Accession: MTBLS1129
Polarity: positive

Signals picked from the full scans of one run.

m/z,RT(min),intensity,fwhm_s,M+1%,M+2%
594.106,2.66,1.3e4,2,-,-
371.225,2.66,1.3e4,2,-,-
593.706,2.66,1.1e4,2,-,-
742.131,2.66,5.9e3,2,56,-
231.907,2.66,5.4e3,4,-,-
571.101,2.67,1.2e4,2,-,-
571.307,2.67,9.0e3,2,-,-
570.900,2.67,6.7e3,2,-,-
727.876,2.67,6.2e3,3,35,-
571.501,2.67,5.9e3,2,-,-
713.372,2.67,4.5e3,2,76,-
713.615,2.67,4.3e3,2,57,-
728.050,2.67,9.5e3,3,94,-
728.549,2.67,5.5e3,3,-,-
624.329,2.68,7.4e3,3,-,-
368.694,2.68,7.0e3,2,-,-
701.967,2.68,6.9e3,2,-,-
584.974,2.68,6.8e3,2,-,-
585.143,2.68,6.8e3,2,-,-
702.165,2.68,5.0e3,2,-,-
728.208,2.68,1.1e4,3,-,-
624.470,2.68,6.8e3,3,-,-
377.146,2.68,6.1e3,3,-,-
272.186,2.69,1.4e4,2,-,-
556.266,2.69,9.6e3,2,70,-
814.917,2.69,8.2e3,2,80,-
605.307,2.69,4.3e3,3,-,-
417.450,2.69,1.4e4,2,44,-
147.091,2.69,1.3e4,3,-,-
450.251,2.69,1.1e4,3,51,-
617.361,2.69,1.1e4,2,28,-
417.702,2.69,1.1e4,3,-,-
450.502,2.69,1.0e4,3,-,-
215.125,2.69,9.0e3,3,-,-
537.612,2.69,4.3e3,2,87,-
829.999,2.70,4.5e3,2,74,-
777.636,2.70,3.7e4,3,152,-
948.959,2.70,1.5e4,2,-,-
766.561,2.70,1.5e4,2,-,-
541.284,2.70,1.1e4,2,54,-
830.401,2.70,1.1e4,3,-,-
830.597,2.70,9.4e3,2,-,-
787.368,2.70,9.1e3,2,61,-
830.199,2.70,8.6e3,3,-,-
766.962,2.70,7.8e3,2,-,-
830.799,2.70,6.5e3,3,-,-
792.988,2.70,5.0e3,2,43,-
330.201,2.70,4.9e3,2,-,-
688.346,2.70,4.3e3,2,-,-
759.373,2.71,3.7e4,2,-,-
948.463,2.71,3.0e4,2,12,-
948.211,2.71,2.7e4,2,95,-
758.572,2.71,2.3e4,2,70,-
766.362,2.71,1.3e4,2,19,-
766.767,2.71,1.3e4,3,-,-
947.963,2.71,1.1e4,2,-,-
793.379,2.71,8.6e3,3,-,-
957.950,2.71,6.9e3,2,-,-
630.101,2.71,6.7e3,2,-,-
793.189,2.71,6.5e3,2,-,-
793.583,2.71,6.0e3,2,-,-
787.119,2.71,6.0e3,2,142,-
957.694,2.71,5.8e3,2,89,-
231.907,2.71,5.5e3,2,-,-
766.161,2.71,5.1e3,2,78,-
218.977,2.71,4.4e3,3,-,-
638.968,2.71,4.3e3,2,-,-
570.633,2.71,6.4e3,3,-,-
793.178,2.71,6.2e3,3,-,-
684.355,2.71,6.1e3,3,-,-
486.589,2.72,1.3e4,2,-,-
346.195,2.72,7.8e3,2,-,-
584.101,2.72,6.0e3,2,-,-
684.565,2.72,5.9e3,2,-,-
684.364,2.72,5.8e3,3,-,-
570.467,2.72,4.9e3,3,76,-
729.380,2.72,4.6e3,2,74,-
516.308,2.72,1.8e4,2,57,-
511.510,2.72,1.8e4,2,56,-
511.760,2.72,1.6e4,2,-,-
583.698,2.72,1.2e4,2,-,-
583.901,2.72,1.1e4,2,-,-
583.500,2.72,9.1e3,2,-,-
681.673,2.72,8.8e3,2,116,-
486.420,2.72,7.8e3,2,124,-
573.303,2.72,4.7e3,2,-,-
749.371,2.72,4.5e3,2,49,-
512.257,2.72,4.4e3,3,-,-
736.161,2.73,2.5e4,3,-,-
735.963,2.73,2.3e4,2,13,-
736.560,2.73,1.2e4,1,-,-
743.755,2.73,6.4e3,2,-,-
920.457,2.73,6.2e3,2,-,-
736.769,2.73,5.7e3,2,-,-
682.354,2.73,5.1e3,3,-,-
486.925,2.73,5.0e3,3,-,-
403.206,2.73,4.8e3,3,-,-
736.360,2.73,1.8e4,2,-,-
622.799,2.73,1.4e4,2,62,-
919.952,2.73,1.4e4,2,-,-
919.701,2.73,1.3e4,2,90,-
255.942,2.73,1.1e4,7,-,-
919.451,2.73,5.5e3,2,-,-
257.979,2.73,4.9e3,9,-,-
743.550,2.73,4.9e3,3,-,-
394.876,2.74,8.9e3,2,57,-
620.317,2.74,8.0e3,2,63,-
413.883,2.74,2.1e4,2,59,-
478.238,2.74,2.0e4,2,12,-
478.488,2.74,2.0e4,2,-,-
637.312,2.74,8.4e3,2,103,-
721.756,2.74,5.0e3,2,-,-
574.662,2.74,5.0e3,2,-,-
721.953,2.75,6.4e3,3,-,-
437.235,2.75,2.8e4,2,19,-
538.783,2.75,2.0e4,2,-,-
538.529,2.75,1.8e4,2,78,-
300.199,2.75,1.6e4,2,36,-
415.254,2.75,8.9e3,2,-,-
384.874,2.75,6.2e3,2,64,-
539.287,2.75,6.2e3,2,-,-
263.138,2.76,6.2e3,2,-,-
360.237,2.76,6.2e3,2,-,-
433.280,2.76,4.8e3,2,-,-
688.770,2.76,8.3e3,2,57,-
305.183,2.76,8.0e3,2,-,-
525.664,2.76,6.2e3,2,-,-
657.086,2.76,6.0e3,2,43,-
526.270,2.76,4.7e3,2,-,-
665.577,2.76,4.5e3,2,-,-
343.128,2.77,8.6e3,2,-,-
525.868,2.77,8.5e3,3,-,-
532.668,2.77,7.6e3,2,-,-
532.866,2.77,6.8e3,3,-,-
532.466,2.77,6.3e3,2,-,-
507.936,2.77,5.5e3,2,85,-
456.231,2.77,5.4e3,3,57,-
381.204,2.77,5.1e3,2,-,-
583.313,2.78,1.1e4,2,75,-
526.066,2.78,7.5e3,2,-,-
356.683,2.78,6.7e3,2,37,-
437.987,2.78,6.0e3,2,32,-
492.649,2.78,5.9e3,2,-,-
437.734,2.78,7.0e3,3,-,-
456.488,2.78,4.6e3,2,-,-
442.926,2.79,1.6e4,2,79,-
248.223,2.79,1.5e4,2,-,-
663.883,2.79,6.4e3,2,71,-
273.951,2.79,5.6e3,7,-,-
441.789,2.79,5.5e3,3,74,-
882.567,2.79,5.0e3,2,-,-
443.425,2.79,4.5e3,2,-,-
272.936,2.79,7.7e3,5,-,-
328.222,2.79,7.1e3,2,-,-
481.497,2.79,6.5e3,2,57,-
481.747,2.80,7.5e3,2,-,-
245.135,2.80,5.2e3,2,-,-
555.364,2.80,4.7e3,2,-,-
462.254,2.80,1.3e4,2,-,-
443.607,2.80,4.7e3,2,-,-
250.605,2.80,4.3e3,2,-,-
469.256,2.82,4.7e3,4,64,-
578.304,2.82,2.1e4,2,99,-
434.231,2.82,1.1e4,3,-,-
433.981,2.82,1.0e4,3,52,-
429.729,2.82,6.4e3,2,-,-
579.315,2.82,5.2e3,3,-,-
429.476,2.82,5.0e3,3,67,-
257.979,2.82,4.6e3,2,-,-
476.305,2.84,2.4e4,2,18,-
481.261,2.84,1.7e4,2,19,-
499.279,2.84,5.0e3,2,54,-
126.990,2.84,4.5e3,22,-,-
307.482,2.85,2.6e4,3,24,-
431.997,2.85,1.2e4,3,-,-
597.988,2.85,6.9e3,3,26,-
451.990,2.85,6.5e3,2,-,-
451.739,2.85,5.4e3,2,-,-
308.480,2.85,5.2e3,3,28,-
299.492,2.85,4.6e3,3,34,-
601.985,2.85,4.5e3,1,108,-
578.253,2.86,2.5e4,2,90,-
554.262,2.86,1.0e4,3,73,-
434.697,2.86,7.1e3,3,-,-
590.904,2.86,5.5e3,2,106,-
572.925,2.86,5.5e3,2,110,-
429.950,2.86,5.2e3,2,72,-
433.939,2.87,3.4e4,2,51,-
434.195,2.87,3.1e4,2,-,-
847.898,2.87,2.4e4,2,87,-
594.614,2.87,2.0e4,2,81,-
625.660,2.87,1.2e4,3,120,-
443.427,2.87,6.7e3,2,-,-
443.677,2.87,5.8e3,2,-,-
470.249,2.87,5.5e3,3,-,-
430.201,2.87,5.4e3,2,32,-
866.874,2.87,4.7e3,2,76,-
469.751,2.87,3.2e4,2,-,-
469.501,2.87,2.8e4,2,62,-
625.668,2.87,1.3e4,3,109,-
552.787,2.87,6.6e3,2,-,-
758.894,2.87,4.6e3,2,-,-
501.604,2.87,4.5e3,2,73,-
479.236,2.87,4.4e3,2,-,-
520.803,2.88,2.8e4,2,54,-
393.955,2.88,1.2e4,2,-,-
402.693,2.88,8.0e3,2,-,-
474.908,2.88,7.8e3,2,104,-
402.941,2.88,7.7e3,2,-,-
785.391,2.88,7.5e3,2,52,-
536.581,2.88,7.5e3,2,-,-
552.535,2.88,4.5e3,2,100,-
416.247,2.89,7.3e3,2,27,-
231.907,2.89,5.9e3,10,-,-
273.951,2.89,4.7e3,2,-,-
167.548,2.90,4.7e3,98,-,-
255.942,2.90,1.1e4,3,-,-
272.936,2.90,6.9e3,4,-,-
407.711,2.90,6.4e3,3,-,-
321.480,2.90,5.8e3,2,57,-
462.742,2.91,1.9e4,2,48,-
520.331,2.91,1.6e4,2,-,-
525.286,2.91,1.2e4,2,-,-
591.786,2.92,1.1e4,2,63,-
583.807,2.92,9.5e3,3,68,-
257.979,2.92,4.6e3,5,-,-
572.814,2.93,3.4e4,2,51,-
394.862,2.93,1.4e4,2,59,-
583.801,2.93,1.0e4,3,62,-
471.259,2.93,8.2e3,2,-,-
471.011,2.93,7.0e3,2,53,-
564.321,2.93,1.1e4,2,71,-
483.761,2.93,4.3e3,2,52,-
532.617,2.94,9.5e3,2,91,-
506.759,2.94,6.5e3,2,44,-
506.509,2.94,5.6e3,2,67,-
527.318,2.94,5.0e3,3,-,-
465.240,2.94,4.6e3,2,-,-
599.837,2.95,1.4e4,2,-,-
671.810,2.95,1.4e4,2,72,-
460.862,2.95,7.8e3,2,68,-
345.898,2.95,6.6e3,2,-,-
346.149,2.95,4.6e3,2,-,-
564.357,2.97,1.2e4,2,25,-
569.312,2.97,8.2e3,2,-,-
544.519,2.97,4.9e3,2,-,-
360.210,2.98,6.3e3,2,-,-
374.227,2.98,8.1e3,2,29,-
459.482,2.99,2.0e4,2,-,-
459.231,2.99,1.8e4,2,63,-
612.324,2.99,1.2e4,2,-,-
611.969,2.99,7.3e3,2,-,-
666.752,2.99,5.3e3,3,-,-
459.984,2.99,4.5e3,2,-,-
612.638,2.99,4.5e3,2,-,-
666.343,3.00,8.9e3,2,20,14
666.545,3.00,8.2e3,2,-,-
666.151,3.00,4.6e3,3,34,-
265.223,3.00,1.1e4,2,36,-
183.185,3.00,6.0e3,2,-,-
257.975,3.00,4.4e3,4,-,-
783.359,3.01,2.3e4,2,-,-
535.227,3.01,9.8e3,2,-,-
316.054,3.02,2.1e4,1,-,-
198.940,3.02,2.1e4,1,-,-
188.919,3.02,1.4e4,1,-,-
318.879,3.02,1.3e4,2,-,-
231.907,3.02,9.2e3,10,-,-
273.955,3.02,9.1e3,15,-,-
120.079,3.02,8.1e3,2,-,-
508.027,3.02,9.2e3,2,-,-
535.557,3.03,2.8e4,2,73,-
522.907,3.03,1.1e4,2,66,-
507.773,3.03,8.3e3,3,62,-
548.207,3.03,5.6e3,2,-,-
802.820,3.03,5.0e3,2,79,-
608.384,3.03,7.6e3,2,30,-
530.230,3.03,5.5e3,1,88,-
711.908,3.04,5.3e3,4,82,-
553.950,3.04,5.1e3,2,81,-
613.339,3.04,4.8e3,2,-,-
520.605,3.05,1.1e4,3,60,-
646.845,3.05,5.2e3,2,86,-
360.212,3.06,8.1e3,2,-,-
540.042,3.06,9.0e3,2,33,-
539.791,3.06,8.1e3,3,86,-
678.844,3.07,4.3e3,3,75,-
491.731,3.08,1.3e4,2,48,-
481.235,3.08,6.4e3,2,68,-
627.330,3.08,5.7e3,3,111,-
558.283,3.08,4.3e3,2,-,-
556.990,3.09,2.5e4,2,89,-
491.256,3.09,7.2e3,2,76,-
427.481,3.09,6.2e3,3,53,-
834.977,3.09,5.7e3,1,75,-
427.730,3.09,5.2e3,2,-,-
569.637,3.09,5.2e3,3,82,-
126.990,3.09,4.5e3,17,-,-
652.409,3.09,5.4e3,2,-,-
257.979,3.09,4.5e3,2,-,-
505.594,3.10,1.1e4,2,76,-
165.044,3.10,5.9e3,2,-,-
177.954,3.10,5.7e3,16,-,-
273.955,3.11,5.0e3,5,-,-
522.508,3.11,4.7e3,2,-,-
243.206,3.11,1.4e4,2,-,-
745.315,3.11,9.8e3,2,80,-
484.561,3.11,9.5e3,3,-,-
509.861,3.11,8.4e3,3,85,-
491.887,3.11,7.2e3,2,93,-
373.163,3.11,6.9e3,2,52,-
737.326,3.11,5.8e3,2,64,-
373.411,3.11,4.6e3,2,-,-
492.550,3.11,4.5e3,3,54,-
484.567,3.12,9.4e3,2,79,-
506.520,3.12,7.8e3,2,-,-
451.217,3.12,4.4e3,2,-,-
326.826,3.12,1.1e4,2,65,-
489.733,3.12,8.2e3,2,52,-
680.360,3.12,6.0e3,2,-,-
422.551,3.12,5.3e3,2,77,-
506.768,3.12,5.2e3,2,-,-
940.515,3.12,4.8e3,2,65,-
713.682,3.14,1.6e4,2,109,-
273.166,3.14,1.3e4,3,-,-
713.418,3.15,5.8e3,3,-,-
291.112,3.15,5.2e3,5,-,-
545.256,3.15,4.7e3,2,35,-
229.142,3.15,2.7e4,6,11,-
260.185,3.15,1.8e4,2,-,-
239.088,3.16,2.8e4,3,-,-
217.107,3.16,7.9e3,3,-,-
840.449,3.16,4.8e3,2,53,-
439.701,3.16,4.3e3,2,50,-
358.713,3.16,6.3e3,2,41,-
394.197,3.16,5.0e3,3,28,-
460.253,3.16,4.6e3,2,-,-
236.999,3.19,5.6e3,33,-,-
239.966,3.20,7.3e3,42,-,-
503.785,3.21,6.8e3,2,-,-
503.537,3.21,6.7e3,2,51,-
188.069,3.21,4.4e3,4,-,-
576.071,3.23,4.5e3,3,74,-
431.709,3.24,5.8e3,2,51,-
394.196,3.24,4.5e3,2,-,-
255.945,3.24,1.2e4,23,-,-
622.348,3.26,2.2e4,2,54,-
427.883,3.26,9.1e3,2,68,-
641.319,3.26,7.4e3,2,62,-
259.199,3.26,2.1e4,2,-,-
633.336,3.26,8.0e3,3,55,-
641.327,3.26,7.3e3,3,63,-
203.063,3.27,1.1e4,4,16,-
273.955,3.27,4.9e3,14,-,-
553.782,3.28,7.2e3,3,38,-
553.528,3.28,6.1e3,3,80,-
231.907,3.29,6.3e3,9,-,-
256.168,3.29,4.8e3,2,-,-
631.344,3.29,4.4e3,2,-,-
299.108,3.30,2.7e4,3,13,-
406.655,3.31,7.9e3,2,-,-
471.942,3.31,4.5e3,2,91,-
656.585,3.31,5.1e3,2,-,-
667.350,3.31,4.9e3,3,-,-
819.149,3.32,9.4e3,4,-,-
666.858,3.32,6.1e3,2,-,-
910.049,3.32,5.6e3,4,-,-
744.957,3.32,5.6e3,2,-,-
682.710,3.32,4.6e3,2,-,-
725.017,3.32,1.1e4,2,-,-
869.615,3.32,9.2e3,2,26,-
870.009,3.32,8.3e3,4,-,-
724.849,3.32,8.1e3,2,107,-
870.214,3.32,6.9e3,3,-,-
725.346,3.32,6.1e3,4,-,-
772.698,3.32,4.9e3,4,-,-
869.411,3.32,4.3e3,3,-,-
126.994,3.32,4.3e3,4,-,-
705.147,3.33,3.8e4,3,-,-
769.433,3.33,2.5e4,2,-,-
185.114,3.33,1.3e4,3,-,-
869.812,3.33,1.0e4,2,-,-
705.310,3.33,3.0e4,3,-,-
846.069,3.33,2.6e4,4,-,-
846.272,3.33,1.8e4,5,-,-
939.851,3.33,1.3e4,4,-,-
939.740,3.33,1.2e4,3,-,-
909.822,3.33,4.7e3,3,-,-
769.613,3.34,1.1e4,3,-,-
611.976,3.34,9.6e3,2,93,-
846.172,3.34,2.2e4,4,-,-
858.412,3.34,1.8e4,2,9,-
858.608,3.34,1.6e4,2,-,-
651.134,3.34,1.3e4,3,-,-
858.208,3.34,1.2e4,3,26,-
715.848,3.34,8.1e3,2,-,-
744.685,3.34,6.9e3,2,-,-
715.174,3.34,6.1e3,2,40,-
849.870,3.34,4.4e3,4,-,-
865.994,3.34,4.3e3,2,-,-
